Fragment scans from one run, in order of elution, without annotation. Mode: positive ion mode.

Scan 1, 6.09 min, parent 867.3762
137.0584 / 5, 223.0618 / 5, 271.0926 / 5, 299.3098 / 5, 330.7323 / 5, 366.1001 / 6, 437.1881 / 12, 452.6603 / 5, 453.1657 / 100, 453.2433 / 6, 453.2798 / 6, 454.1725 / 26, 455.1725 / 17, 485.0185 / 5, 603.5251 / 7, 623.9515 / 5, 726.8887 / 5, 766.1035 / 5

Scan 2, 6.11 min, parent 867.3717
109.0211 / 5, 135.0319 / 4, 209.1105 / 5, 321.9203 / 5, 323.1484 / 5, 342.8762 / 4, 371.0305 / 4, 437.1941 / 11, 440.0864 / 5, 443.8935 / 4, 448.9082 / 5, 449.8816 / 5, 453.1678 / 100, 454.1670 / 39, 455.1684 / 10, 455.2480 / 5, 456.1741 / 9, 697.0653 / 4

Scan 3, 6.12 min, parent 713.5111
118.0943 / 9, 119.0836 / 9, 164.1305 / 9, 175.0614 / 12, 175.1338 / 19, 185.0227 / 9, 233.1719 / 11, 282.2772 / 40, 283.2759 / 11, 299.3037 / 100, 299.3440 / 11, 300.3134 / 31, 300.3533 / 10, 353.1965 / 9, 394.8377 / 10, 437.1936 / 24, 536.7938 / 11, 607.0215 / 10

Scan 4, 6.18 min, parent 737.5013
110.0365 / 8, 117.0886 / 10, 142.9525 / 8, 184.0778 / 17, 188.0637 / 9, 315.1092 / 8, 329.2484 / 8, 394.0367 / 10, 398.3891 / 9, 437.1939 / 30, 438.2029 / 16, 439.1990 / 10, 575.5292 / 9, 644.0070 / 16, 645.0164 / 9, 679.0357 / 9, 735.4409 / 11, 737.5032 / 100

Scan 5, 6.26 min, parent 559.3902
159.0642 / 13, 202.1669 / 9, 214.0522 / 13, 241.3018 / 13, 267.8134 / 9, 270.1821 / 30, 272.2010 / 100, 272.2624 / 11, 273.1993 / 17, 288.1946 / 69, 289.2031 / 29, 292.1552 / 10, 305.1536 / 11, 324.0677 / 10, 391.2321 / 11, 416.9993 / 11, 461.2013 / 12, 540.0460 / 13

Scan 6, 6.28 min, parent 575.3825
99.9427 / 8, 125.0995 / 11, 159.0668 / 10, 214.1192 / 10, 238.8595 / 8, 242.2911 / 11, 242.9878 / 8, 288.1945 / 100, 288.2341 / 10, 289.1998 / 13, 291.0895 / 9, 294.1908 / 11, 302.1710 / 8, 310.2129 / 12, 352.8347 / 10, 415.0454 / 10, 427.0575 / 10, 483.1079 / 10

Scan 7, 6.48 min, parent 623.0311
126.0052 / 9, 248.9859 / 10, 291.9402 / 9, 309.9567 / 12, 331.9545 / 10, 393.9660 / 21, 396.9460 / 10, 413.9744 / 17, 455.9838 / 14, 457.9837 / 9, 476.0016 / 18, 477.9887 / 28, 540.0076 / 73, 541.0066 / 11, 558.0164 / 27, 602.0264 / 11, 621.4235 / 16, 623.0320 / 100

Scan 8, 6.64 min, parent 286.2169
85.9525 / 12, 131.0022 / 22, 146.0495 / 10, 159.0674 / 79, 160.0361 / 10, 160.0700 / 19, 162.0517 / 18, 172.0751 / 42, 174.0526 / 11, 177.0464 / 12, 184.0772 / 32, 185.0755 / 11, 186.0532 / 12, 186.0887 / 11, 187.1028 / 11, 200.1541 / 16, 213.1111 / 11, 286.2157 / 100

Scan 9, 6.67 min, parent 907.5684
148.9585 / 11, 151.0059 / 15, 157.0997 / 13, 200.1089 / 16, 284.2084 / 13, 313.2696 / 15, 314.8692 / 17, 393.2310 / 12, 448.3065 / 12, 454.2928 / 100, 455.2926 / 38, 456.2991 / 12, 470.7141 / 11, 477.2836 / 13, 615.0510 / 14, 631.1273 / 12, 809.0005 / 11, 813.8453 / 14

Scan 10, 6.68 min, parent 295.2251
79.1023 / 16, 95.0845 / 19, 130.0647 / 18, 136.9374 / 14, 158.0614 / 18, 159.0672 / 100, 160.0711 / 14, 167.0712 / 14, 172.0752 / 97, 173.0854 / 28, 185.0823 / 16, 193.0744 / 13, 196.0780 / 13, 198.0858 / 14, 210.0862 / 19, 211.1017 / 25, 212.1071 / 24, 224.1022 / 16

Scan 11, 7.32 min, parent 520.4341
81.0681 / 13, 103.0205 / 11, 107.0913 / 9, 120.0315 / 12, 155.0857 / 12, 181.1231 / 16, 209.0246 / 10, 219.2192 / 10, 242.2857 / 100, 243.2850 / 27, 276.1434 / 11, 280.0883 / 11, 301.1380 / 12, 312.2050 / 10, 331.2137 / 11, 372.8674 / 10, 398.3060 / 10, 478.3442 / 12

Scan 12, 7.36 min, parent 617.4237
109.0959 / 43, 184.0776 / 40, 220.9854 / 41, 267.9434 / 36, 273.9475 / 44, 319.2226 / 100, 336.1317 / 71, 337.0999 / 46, 337.2386 / 35, 338.1043 / 40, 371.9694 / 48, 398.2103 / 36, 413.9684 / 38, 416.9707 / 40, 455.9922 / 58, 475.9914 / 48, 540.0097 / 70, 558.0181 / 51

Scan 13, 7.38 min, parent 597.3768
166.1000 / 9, 193.0440 / 7, 219.0601 / 11, 248.1711 / 7, 267.0689 / 8, 283.2639 / 9, 301.0817 / 10, 301.1403 / 15, 302.1458 / 11, 319.2254 / 100, 319.3044 / 9, 320.2272 / 43, 330.9060 / 9, 341.2111 / 8, 385.1537 / 7, 419.3000 / 9, 595.3834 / 26, 597.3854 / 8

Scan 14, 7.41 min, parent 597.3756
87.0396 / 9, 141.0906 / 10, 174.9723 / 9, 216.0959 / 8, 272.1478 / 8, 301.1416 / 27, 316.1583 / 9, 319.2231 / 100, 319.2657 / 12, 320.2267 / 40, 328.0882 / 8, 329.1008 / 7, 341.2060 / 7, 413.1645 / 8, 446.1629 / 8, 479.1293 / 8, 501.2188 / 7, 595.3812 / 33

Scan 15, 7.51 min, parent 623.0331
247.9302 / 9, 289.9389 / 16, 291.9427 / 11, 391.9780 / 9, 393.9703 / 25, 413.9759 / 28, 415.9778 / 21, 455.9854 / 21, 457.9836 / 13, 475.9955 / 29, 477.9912 / 20, 495.2553 / 12, 540.0090 / 80, 541.0069 / 17, 558.0110 / 38, 558.1046 / 12, 621.4186 / 11, 623.0325 / 100

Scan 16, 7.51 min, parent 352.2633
86.0945 / 11, 93.0678 / 12, 101.0387 / 11, 107.0831 / 11, 132.9932 / 10, 150.9010 / 10, 159.0667 / 36, 159.0911 / 21, 172.0750 / 85, 173.0842 / 25, 180.0492 / 11, 184.0739 / 27, 185.0797 / 13, 198.1287 / 12, 242.2756 / 10, 264.2716 / 22, 265.2795 / 11, 352.2639 / 100

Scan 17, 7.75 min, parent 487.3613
97.1034 / 15, 184.0778 / 12, 186.0139 / 16, 196.8632 / 12, 264.2599 / 13, 326.8937 / 11, 340.3122 / 12, 371.1775 / 11, 383.2641 / 11, 388.2655 / 11, 403.3163 / 8, 413.1804 / 10, 433.2828 / 11, 451.8237 / 12, 471.0076 / 10, 485.1941 / 11, 485.3561 / 12, 487.3581 / 100

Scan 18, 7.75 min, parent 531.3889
96.0835 / 15, 147.0095 / 16, 164.9314 / 18, 170.1207 / 15, 172.1387 / 18, 184.0724 / 14, 222.9492 / 11, 242.2756 / 11, 282.2782 / 11, 285.2618 / 16, 308.9190 / 13, 317.2123 / 13, 320.1221 / 12, 338.8067 / 10, 383.3381 / 11, 384.3351 / 11, 527.7781 / 12, 531.3817 / 100

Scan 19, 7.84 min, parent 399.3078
101.0226 / 13, 108.0767 / 9, 147.1129 / 8, 149.0918 / 8, 157.0996 / 12, 159.8799 / 11, 183.1160 / 8, 184.1369 / 7, 188.1098 / 10, 211.1448 / 8, 280.2975 / 10, 297.2977 / 8, 302.9315 / 6, 320.1892 / 7, 341.7360 / 9, 345.8678 / 8, 358.0772 / 7, 399.3073 / 100

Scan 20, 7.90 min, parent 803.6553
124.9948 / 8, 126.0036 / 7, 184.0723 / 100, 185.0790 / 7, 186.1113 / 8, 221.1360 / 8, 256.9560 / 7, 264.8027 / 7, 283.0632 / 9, 308.3039 / 7, 377.2572 / 8, 401.1777 / 9, 402.7889 / 7, 461.1324 / 9, 504.3959 / 8, 659.5774 / 9, 661.6027 / 10, 662.6235 / 10

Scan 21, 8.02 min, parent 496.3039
123.1153 / 11, 140.9608 / 15, 141.0694 / 12, 206.1149 / 18, 245.2334 / 18, 260.1640 / 100, 261.1690 / 16, 261.2602 / 11, 295.2214 / 11, 307.2723 / 12, 331.1667 / 13, 333.2065 / 12, 342.2771 / 15, 347.2229 / 12, 377.2613 / 17, 378.2761 / 13, 438.3333 / 14, 449.0606 / 11

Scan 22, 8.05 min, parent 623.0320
264.2668 / 11, 269.9313 / 9, 290.9843 / 7, 331.9522 / 16, 333.9438 / 10, 351.9597 / 11, 391.9733 / 7, 393.9703 / 24, 416.9611 / 13, 455.9839 / 9, 457.9751 / 7, 475.9921 / 17, 477.9919 / 28, 495.9956 / 7, 540.0059 / 77, 541.0117 / 20, 558.0166 / 33, 623.0318 / 100

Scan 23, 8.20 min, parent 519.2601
89.0503 / 8, 137.0980 / 13, 167.1393 / 7, 199.0166 / 9, 251.0448 / 8, 254.0839 / 10, 307.1114 / 10, 331.2244 / 9, 339.1581 / 8, 341.1671 / 9, 363.1718 / 8, 364.1783 / 9, 391.3620 / 8, 472.3416 / 9, 480.3024 / 8, 503.3168 / 8, 517.3603 / 11, 519.2653 / 100

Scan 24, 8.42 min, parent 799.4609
138.9063 / 20, 142.9431 / 10, 166.0617 / 10, 180.8985 / 10, 184.0735 / 100, 185.0758 / 10, 252.0601 / 11, 299.1451 / 12, 331.2137 / 12, 344.1589 / 10, 353.2656 / 90, 354.2728 / 18, 371.2264 / 10, 393.2403 / 12, 550.4950 / 11, 659.6027 / 10, 661.6105 / 15, 797.5735 / 10

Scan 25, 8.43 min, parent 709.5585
84.8997 / 6, 96.0972 / 5, 152.0484 / 5, 181.0776 / 5, 184.0739 / 9, 208.1289 / 5, 237.7548 / 5, 283.2711 / 5, 313.2877 / 5, 328.1962 / 6, 353.2648 / 96, 353.9371 / 6, 354.2697 / 39, 355.2739 / 10, 357.1493 / 5, 379.2812 / 100, 380.2865 / 23, 572.1200 / 5

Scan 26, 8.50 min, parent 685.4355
86.0926 / 12, 123.0800 / 14, 160.0687 / 12, 177.1138 / 12, 184.0778 / 11, 188.0992 / 17, 247.1201 / 11, 274.2176 / 13, 290.3200 / 15, 325.2820 / 12, 326.2076 / 13, 348.1789 / 12, 353.2629 / 100, 354.2715 / 23, 384.1909 / 13, 385.1928 / 13, 559.4106 / 13, 685.4326 / 31

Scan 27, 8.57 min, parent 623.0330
207.0921 / 9, 265.1366 / 10, 291.9427 / 15, 292.9156 / 13, 311.9543 / 11, 333.9466 / 12, 393.9647 / 10, 415.9735 / 9, 450.3759 / 10, 455.9892 / 23, 477.9896 / 44, 478.9771 / 13, 540.0078 / 72, 541.0007 / 10, 558.0164 / 26, 559.0092 / 9, 621.3656 / 11, 623.0308 / 100

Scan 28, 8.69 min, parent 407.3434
95.0865 / 9, 107.0789 / 11, 111.1131 / 9, 124.9928 / 13, 135.1037 / 8, 157.0052 / 10, 159.0743 / 10, 184.0702 / 25, 185.1312 / 10, 203.1802 / 11, 216.0637 / 9, 264.2698 / 8, 265.2724 / 17, 298.0218 / 9, 388.2225 / 10, 405.1668 / 9, 405.3949 / 9, 407.3433 / 100

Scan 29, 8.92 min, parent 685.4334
101.0707 / 15, 112.0369 / 12, 120.9632 / 12, 159.1019 / 14, 159.1220 / 12, 165.1714 / 15, 168.9664 / 12, 177.1085 / 18, 177.1641 / 11, 184.0734 / 29, 201.1564 / 14, 287.0541 / 14, 563.5274 / 13, 573.3663 / 13, 606.2194 / 13, 609.3850 / 18, 670.4902 / 14, 685.4362 / 100

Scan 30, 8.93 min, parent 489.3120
111.0774 / 16, 135.1129 / 12, 139.0789 / 14, 145.1044 / 13, 215.1326 / 13, 219.0749 / 12, 242.2879 / 10, 247.0920 / 12, 267.0255 / 15, 293.1755 / 13, 327.2892 / 11, 367.2080 / 11, 379.1626 / 10, 392.1214 / 12, 403.2005 / 11, 429.2854 / 18, 487.3628 / 11, 489.3111 / 100

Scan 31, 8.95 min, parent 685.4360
133.1011 / 10, 150.0856 / 15, 164.1029 / 11, 184.0744 / 32, 187.1138 / 11, 220.1681 / 10, 227.1391 / 12, 301.2132 / 15, 340.2759 / 12, 384.8735 / 12, 406.3243 / 11, 435.1017 / 11, 489.3192 / 14, 536.7029 / 12, 555.2769 / 10, 664.4463 / 10, 682.4077 / 13, 685.4378 / 100

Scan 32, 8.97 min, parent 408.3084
94.0253 / 36, 122.0559 / 40, 136.0712 / 80, 138.0493 / 21, 150.0882 / 47, 164.1070 / 72, 178.1181 / 55, 182.0810 / 31, 184.0745 / 51, 192.1342 / 20, 194.1116 / 35, 195.0900 / 28, 202.1133 / 22, 206.1524 / 35, 220.1649 / 23, 221.1718 / 24, 250.1782 / 100, 251.1788 / 38

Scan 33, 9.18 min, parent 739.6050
104.1048 / 3, 164.0057 / 3, 184.0710 / 10, 242.9628 / 3, 282.0309 / 3, 363.2595 / 4, 381.2982 / 100, 382.3032 / 22, 383.3027 / 9, 385.2334 / 41, 386.2359 / 5, 549.3710 / 3, 558.4899 / 3, 575.4956 / 4, 599.4965 / 6, 682.4722 / 4, 683.4797 / 4, 735.5038 / 3

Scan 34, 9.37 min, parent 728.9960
117.0914 / 28, 157.1073 / 17, 166.0873 / 14, 175.1325 / 30, 177.1509 / 14, 184.0725 / 100, 186.1322 / 31, 215.1462 / 28, 244.1679 / 15, 273.1916 / 16, 278.8322 / 15, 313.2666 / 14, 331.7167 / 15, 369.1686 / 14, 590.5139 / 18, 591.5340 / 66, 685.4358 / 52, 726.5093 / 21

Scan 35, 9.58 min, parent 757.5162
98.9831 / 9, 117.0899 / 20, 118.0944 / 10, 146.9805 / 10, 154.1957 / 11, 175.1333 / 17, 184.0725 / 100, 186.1223 / 29, 215.1393 / 11, 233.1744 / 16, 242.2817 / 9, 244.1656 / 17, 247.1951 / 9, 264.2761 / 10, 515.3327 / 11, 535.4044 / 10, 711.4727 / 12, 755.5333 / 12

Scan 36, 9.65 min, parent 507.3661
111.1213 / 11, 132.1051 / 15, 133.0963 / 16, 137.1282 / 10, 163.1414 / 10, 195.0976 / 28, 220.8466 / 13, 229.1414 / 12, 251.1258 / 31, 259.1595 / 13, 293.2162 / 13, 312.2995 / 10, 313.2763 / 17, 323.1843 / 14, 434.1974 / 11, 449.2622 / 12, 505.3411 / 10, 507.3663 / 100

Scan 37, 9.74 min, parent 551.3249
101.0686 / 7, 135.1128 / 9, 135.8880 / 6, 181.0881 / 7, 183.9779 / 8, 211.1999 / 8, 262.2472 / 6, 264.2679 / 37, 265.2713 / 11, 267.1028 / 6, 267.7905 / 7, 282.2778 / 10, 353.2826 / 6, 362.1515 / 8, 414.9721 / 7, 436.3249 / 8, 533.4786 / 7, 551.3243 / 100

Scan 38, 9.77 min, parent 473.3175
119.0837 / 16, 197.9720 / 12, 207.0920 / 14, 207.1692 / 13, 249.0658 / 59, 251.0442 / 14, 263.0624 / 13, 298.2860 / 14, 301.2907 / 14, 305.1275 / 96, 306.1334 / 53, 361.1936 / 100, 362.1932 / 43, 363.1825 / 13, 417.2630 / 23, 471.3259 / 33, 471.4218 / 13, 473.3126 / 19

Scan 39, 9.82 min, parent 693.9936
87.0416 / 87, 117.0903 / 23, 145.0853 / 22, 200.1242 / 52, 203.1276 / 43, 229.1454 / 27, 233.1749 / 23, 235.1504 / 17, 258.1629 / 18, 261.1705 / 22, 319.2102 / 26, 475.2848 / 22, 551.4992 / 100, 552.5034 / 37, 553.5083 / 19, 579.5132 / 17, 691.4537 / 18, 692.4409 / 17

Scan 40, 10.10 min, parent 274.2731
64.0235 / 16, 115.0531 / 19, 132.0457 / 13, 146.0583 / 16, 147.0636 / 19, 159.0717 / 20, 174.0582 / 25, 175.0635 / 100, 176.0655 / 15, 186.1548 / 15, 188.0708 / 36, 189.1501 / 16, 191.0546 / 14, 199.0716 / 14, 200.0630 / 17, 202.0888 / 26, 211.8243 / 14, 213.0760 / 15

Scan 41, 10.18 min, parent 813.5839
115.0755 / 31, 117.0907 / 53, 175.1333 / 52, 184.0747 / 100, 204.1532 / 21, 221.1364 / 21, 233.1724 / 69, 331.2048 / 29, 486.1710 / 21, 634.6091 / 37, 635.6235 / 26, 675.6318 / 28, 679.4348 / 22, 736.4872 / 22, 756.5610 / 23, 796.4188 / 21, 796.6645 / 66, 811.6047 / 29

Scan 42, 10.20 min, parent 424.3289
95.0826 / 24, 110.0928 / 26, 128.0583 / 24, 132.1030 / 22, 135.0782 / 35, 159.9731 / 22, 181.0775 / 19, 195.1155 / 21, 197.2231 / 24, 212.7571 / 22, 221.9382 / 20, 229.1475 / 20, 261.1251 / 22, 283.2375 / 23, 313.1328 / 25, 392.2867 / 22, 407.3045 / 39, 424.3293 / 100

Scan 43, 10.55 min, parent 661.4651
109.0607 / 13, 193.1353 / 13, 195.1003 / 13, 224.1440 / 15, 264.2712 / 40, 278.2861 / 16, 382.8790 / 14, 405.2290 / 38, 489.3595 / 26, 491.3479 / 14, 495.2773 / 19, 511.2998 / 14, 549.2456 / 14, 551.3245 / 18, 607.4017 / 18, 644.6175 / 13, 659.4183 / 14, 661.4641 / 100

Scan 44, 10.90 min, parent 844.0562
87.0424 / 25, 100.0839 / 20, 103.0993 / 19, 145.0830 / 19, 157.1262 / 17, 200.1186 / 100, 203.1260 / 79, 204.1349 / 25, 229.1433 / 53, 233.1755 / 19, 235.1629 / 17, 258.1618 / 18, 293.1861 / 17, 313.1859 / 28, 352.2602 / 25, 553.3915 / 24, 841.5823 / 51, 844.0494 / 63

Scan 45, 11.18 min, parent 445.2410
135.0781 / 18, 177.1110 / 20, 184.8894 / 23, 190.8984 / 12, 203.1006 / 20, 209.0761 / 16, 221.0830 / 18, 237.1419 / 17, 254.7495 / 14, 288.1933 / 15, 293.1855 / 14, 341.1932 / 22, 344.2248 / 13, 397.4530 / 12, 399.2387 / 60, 443.2991 / 23, 443.4373 / 12, 445.2378 / 100

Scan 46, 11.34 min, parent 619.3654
87.0432 / 23, 101.9859 / 18, 254.9272 / 19, 262.2500 / 20, 264.2647 / 21, 265.2826 / 20, 282.2884 / 20, 311.9377 / 19, 338.3309 / 19, 391.9675 / 28, 393.9667 / 28, 413.9855 / 31, 415.9849 / 34, 435.2501 / 23, 540.0074 / 77, 540.0596 / 31, 540.9968 / 24, 619.3646 / 100

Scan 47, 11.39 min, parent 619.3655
177.1216 / 24, 265.2741 / 26, 289.9349 / 35, 332.1364 / 23, 351.9627 / 37, 393.9687 / 58, 426.2399 / 23, 457.9738 / 27, 464.9868 / 23, 477.9970 / 42, 515.3075 / 23, 530.8326 / 26, 540.0042 / 54, 558.0161 / 46, 560.5250 / 28, 595.1838 / 26, 617.6031 / 32, 619.3651 / 100

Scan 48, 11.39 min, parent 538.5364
88.0774 / 13, 103.0325 / 13, 221.1037 / 15, 225.0494 / 12, 247.1387 / 14, 256.2333 / 13, 262.2579 / 20, 264.2681 / 14, 265.2729 / 14, 281.2974 / 28, 282.2769 / 100, 283.2827 / 33, 299.3064 / 22, 301.0513 / 14, 325.3319 / 15, 355.8390 / 16, 440.3618 / 14, 491.3651 / 13

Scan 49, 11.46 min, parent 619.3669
246.1460 / 22, 262.2633 / 21, 264.2801 / 27, 290.9332 / 21, 293.1039 / 21, 324.3288 / 21, 331.2025 / 21, 339.2567 / 26, 393.9759 / 29, 415.9818 / 31, 455.9869 / 26, 456.0756 / 21, 476.0034 / 31, 477.9846 / 28, 540.0076 / 45, 558.0096 / 51, 573.3689 / 32, 619.3688 / 100

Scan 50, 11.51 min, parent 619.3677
183.9483 / 47, 216.9411 / 34, 226.9801 / 32, 247.9340 / 41, 264.2793 / 52, 267.2867 / 33, 291.9311 / 59, 310.0135 / 36, 355.3670 / 35, 455.9796 / 64, 475.9922 / 33, 477.9837 / 47, 478.9852 / 33, 540.0062 / 70, 558.0150 / 97, 573.3597 / 36, 617.4445 / 52, 619.3715 / 100

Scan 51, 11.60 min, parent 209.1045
108.0440 / 13, 109.0360 / 11, 124.0829 / 15, 131.0724 / 11, 136.0853 / 9, 150.0626 / 100, 150.9060 / 10, 151.0689 / 10, 179.1091 / 7

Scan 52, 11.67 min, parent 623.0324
125.9884 / 23, 137.0958 / 23, 233.1825 / 30, 246.9235 / 29, 285.9406 / 21, 289.9491 / 26, 339.0961 / 22, 340.3565 / 21, 353.9597 / 27, 378.2917 / 23, 393.9620 / 26, 455.9813 / 49, 477.9946 / 51, 540.0015 / 100, 540.0652 / 24, 558.0208 / 52, 620.3789 / 80, 623.0342 / 100

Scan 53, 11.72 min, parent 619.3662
117.0901 / 23, 190.9734 / 27, 231.0506 / 23, 263.1371 / 26, 290.1750 / 26, 311.9420 / 29, 313.1945 / 29, 331.9489 / 26, 393.9749 / 49, 413.9724 / 30, 416.0104 / 27, 475.9892 / 27, 477.9904 / 37, 540.0093 / 78, 558.0132 / 45, 558.0521 / 41, 574.3706 / 46, 619.3651 / 100

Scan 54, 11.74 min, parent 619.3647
176.0650 / 19, 179.0422 / 26, 184.1370 / 18, 204.9719 / 32, 226.0286 / 22, 248.9830 / 19, 356.9424 / 21, 380.2500 / 22, 393.9665 / 33, 455.9889 / 22, 475.9896 / 31, 477.9913 / 48, 478.9743 / 22, 522.5619 / 29, 540.0047 / 56, 553.3805 / 19, 573.3633 / 39, 619.3679 / 100

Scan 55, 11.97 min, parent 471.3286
87.0376 / 8, 109.0938 / 8, 116.0510 / 10, 200.2353 / 11, 212.2382 / 9, 283.2506 / 12, 285.8123 / 10, 286.8147 / 8, 287.1346 / 14, 287.1683 / 14, 343.1303 / 11, 385.1886 / 8, 458.5282 / 10, 463.0769 / 9, 466.0890 / 8, 468.4050 / 10, 469.3789 / 8, 471.3248 / 100

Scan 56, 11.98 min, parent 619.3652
123.1284 / 20, 145.0181 / 20, 184.8903 / 32, 191.1346 / 20, 223.1003 / 20, 248.9168 / 22, 387.7521 / 20, 455.9918 / 24, 478.0005 / 53, 540.0074 / 63, 549.2216 / 20, 558.0212 / 49, 565.3923 / 23, 569.5214 / 22, 572.9564 / 23, 573.3626 / 30, 616.5411 / 22, 619.3674 / 100

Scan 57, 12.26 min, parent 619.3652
106.9512 / 19, 158.9637 / 17, 224.1196 / 18, 240.2434 / 20, 241.1007 / 17, 261.2241 / 16, 283.0262 / 19, 401.4054 / 17, 419.8326 / 18, 457.9804 / 20, 477.9928 / 20, 490.3382 / 16, 540.0047 / 100, 557.9200 / 18, 558.0077 / 44, 573.3485 / 23, 577.1123 / 17, 619.3634 / 39

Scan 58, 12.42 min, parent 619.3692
183.9567 / 18, 241.1849 / 16, 283.9175 / 17, 288.1501 / 16, 289.9361 / 17, 291.9417 / 18, 293.1862 / 16, 311.9455 / 15, 331.9525 / 16, 333.9547 / 16, 393.9686 / 28, 415.9741 / 17, 477.9905 / 23, 540.0072 / 43, 541.0104 / 17, 594.8943 / 16, 617.3665 / 17, 619.3668 / 100

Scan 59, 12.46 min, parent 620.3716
131.9500 / 29, 168.8812 / 29, 246.9766 / 29, 311.9487 / 30, 352.9655 / 27, 393.9605 / 41, 455.9936 / 41, 475.9855 / 59, 477.9946 / 51, 540.0089 / 100, 540.0908 / 35, 558.0206 / 52, 560.5038 / 66, 561.5146 / 30, 577.9978 / 28, 618.3838 / 30, 618.5667 / 27, 620.3666 / 48

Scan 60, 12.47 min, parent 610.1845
149.0445 / 15, 221.0812 / 28, 223.0833 / 16, 239.0434 / 15, 239.0928 / 52, 281.0515 / 17, 282.0440 / 19, 285.0058 / 38, 299.0627 / 20, 301.0605 / 22, 314.1180 / 27, 355.0681 / 100, 356.0713 / 32, 357.0734 / 22, 359.0653 / 25, 400.9822 / 20, 525.4053 / 16, 607.3055 / 16

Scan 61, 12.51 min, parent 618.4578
82.9439 / 17, 196.8688 / 17, 288.9332 / 18, 290.9268 / 17, 296.9899 / 20, 333.9507 / 28, 340.3600 / 19, 395.9886 / 18, 403.1448 / 17, 413.9810 / 19, 415.9693 / 19, 422.9963 / 17, 540.0100 / 53, 558.0172 / 19, 560.4979 / 100, 561.4990 / 52, 562.5042 / 23, 616.4376 / 28

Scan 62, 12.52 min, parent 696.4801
87.0445 / 13, 124.1168 / 15, 158.9945 / 14, 200.1207 / 12, 215.1418 / 13, 252.2690 / 14, 341.2451 / 14, 365.7248 / 11, 414.2245 / 12, 417.2563 / 13, 559.5954 / 14, 560.4987 / 100, 561.5037 / 72, 574.1628 / 14, 599.5049 / 14, 628.9537 / 11, 693.5635 / 11, 694.6173 / 18

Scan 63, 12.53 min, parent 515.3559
82.9459 / 10, 109.1004 / 17, 252.2690 / 11, 264.2697 / 25, 280.2586 / 14, 283.2750 / 14, 284.2762 / 11, 369.3528 / 12, 404.2044 / 11, 412.2808 / 13, 468.1399 / 12, 469.3076 / 17, 489.8080 / 16, 506.2299 / 11, 512.5009 / 18, 513.3391 / 11, 513.5223 / 14, 515.3580 / 100

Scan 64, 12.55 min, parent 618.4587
95.0846 / 13, 97.0643 / 13, 111.1110 / 13, 225.2556 / 13, 227.9877 / 14, 264.2711 / 18, 285.9473 / 16, 309.9402 / 14, 330.9425 / 24, 353.9672 / 26, 354.9365 / 13, 475.9959 / 13, 540.0029 / 32, 558.0049 / 19, 560.5018 / 69, 561.5044 / 100, 573.3641 / 22, 615.5720 / 31

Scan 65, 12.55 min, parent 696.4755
87.0452 / 8, 146.0879 / 8, 200.1219 / 7, 235.1780 / 7, 283.2578 / 7, 287.7013 / 8, 341.2959 / 7, 376.2029 / 7, 526.2224 / 7, 527.9338 / 8, 531.2687 / 7, 554.7943 / 7, 560.5001 / 100, 561.5060 / 34, 562.4959 / 10, 599.4893 / 7, 693.4460 / 11, 694.6347 / 9

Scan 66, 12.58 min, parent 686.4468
87.0415 / 16, 133.0842 / 11, 137.0585 / 12, 157.1195 / 11, 220.1886 / 14, 233.1733 / 13, 361.2482 / 13, 366.2865 / 13, 447.0072 / 12, 510.3474 / 12, 547.4861 / 12, 560.5010 / 100, 561.5056 / 52, 599.2749 / 13, 619.5358 / 18, 683.4332 / 17, 684.5118 / 12, 686.4472 / 13

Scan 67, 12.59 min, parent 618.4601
125.0971 / 23, 200.0187 / 22, 242.2906 / 18, 260.0882 / 17, 290.9228 / 23, 296.2942 / 19, 367.2112 / 21, 393.9717 / 20, 455.9860 / 19, 460.3984 / 17, 477.9854 / 17, 540.0016 / 19, 543.9234 / 18, 560.5034 / 100, 561.5067 / 75, 562.5076 / 35, 615.5789 / 40, 616.5300 / 19

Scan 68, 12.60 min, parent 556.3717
87.0423 / 100, 133.0824 / 70, 147.0454 / 72, 159.0989 / 82, 172.9792 / 70, 177.1109 / 87, 185.1119 / 62, 190.0532 / 75, 216.9203 / 68, 283.2635 / 75, 311.2883 / 100, 313.1745 / 68, 355.1978 / 55, 386.9811 / 63, 443.9771 / 58, 523.3250 / 69, 553.4130 / 56, 554.3389 / 63

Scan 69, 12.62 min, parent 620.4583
80.9476 / 36, 125.9923 / 48, 254.9236 / 34, 286.9422 / 38, 291.2277 / 33, 350.9953 / 33, 380.4198 / 32, 413.9745 / 31, 455.9836 / 48, 475.6901 / 32, 477.9955 / 64, 498.7415 / 33, 540.0038 / 33, 541.0134 / 34, 560.5049 / 100, 561.5032 / 47, 573.3604 / 45, 618.5202 / 58

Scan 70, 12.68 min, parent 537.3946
109.1014 / 2, 123.1174 / 2, 170.1907 / 3, 252.2698 / 12, 253.2716 / 3, 256.2636 / 6, 264.2682 / 100, 265.2724 / 15, 282.2788 / 28, 283.2817 / 5, 490.4932 / 3, 520.5056 / 3, 537.3942 / 42

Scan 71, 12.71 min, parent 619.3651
248.9104 / 42, 300.3489 / 35, 313.2131 / 36, 331.1008 / 49, 347.2776 / 32, 403.1878 / 37, 407.1370 / 33, 419.9632 / 30, 425.2715 / 32, 531.3223 / 34, 537.3999 / 52, 540.0060 / 84, 540.0524 / 41, 559.0126 / 43, 560.4982 / 81, 573.3708 / 30, 602.1189 / 46, 619.3657 / 100

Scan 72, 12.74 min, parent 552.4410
91.9741 / 9, 105.0685 / 12, 149.0289 / 12, 193.1739 / 12, 203.1348 / 12, 280.2646 / 12, 288.1943 / 100, 289.2002 / 14, 310.1536 / 14, 313.1761 / 10, 316.2218 / 14, 355.2022 / 9, 408.1813 / 9, 530.8423 / 11, 545.7432 / 9, 550.5601 / 15, 550.6263 / 24, 550.7252 / 14

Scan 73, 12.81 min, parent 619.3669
177.1063 / 25, 190.8990 / 22, 217.0205 / 26, 313.7388 / 26, 325.3688 / 23, 362.2509 / 25, 395.3250 / 23, 415.9832 / 23, 507.0441 / 25, 537.4113 / 34, 540.0031 / 61, 558.0220 / 52, 594.4052 / 28, 616.5773 / 25, 616.6657 / 22, 617.3851 / 28, 617.5743 / 33, 619.3630 / 100

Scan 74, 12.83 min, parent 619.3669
227.9549 / 15, 227.9879 / 16, 265.2728 / 17, 287.9478 / 17, 323.2601 / 18, 373.9588 / 23, 415.9820 / 15, 455.9940 / 17, 476.0008 / 16, 477.9943 / 19, 540.0071 / 36, 540.0610 / 18, 558.0060 / 29, 560.5051 / 28, 574.3885 / 15, 602.0332 / 16, 617.4021 / 31, 619.3694 / 100

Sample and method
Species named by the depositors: Homo sapiens
Mass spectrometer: maXis
Preparation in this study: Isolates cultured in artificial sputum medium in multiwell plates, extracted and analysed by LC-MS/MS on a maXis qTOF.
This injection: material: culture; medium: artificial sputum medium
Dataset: CF Strains ASM Media
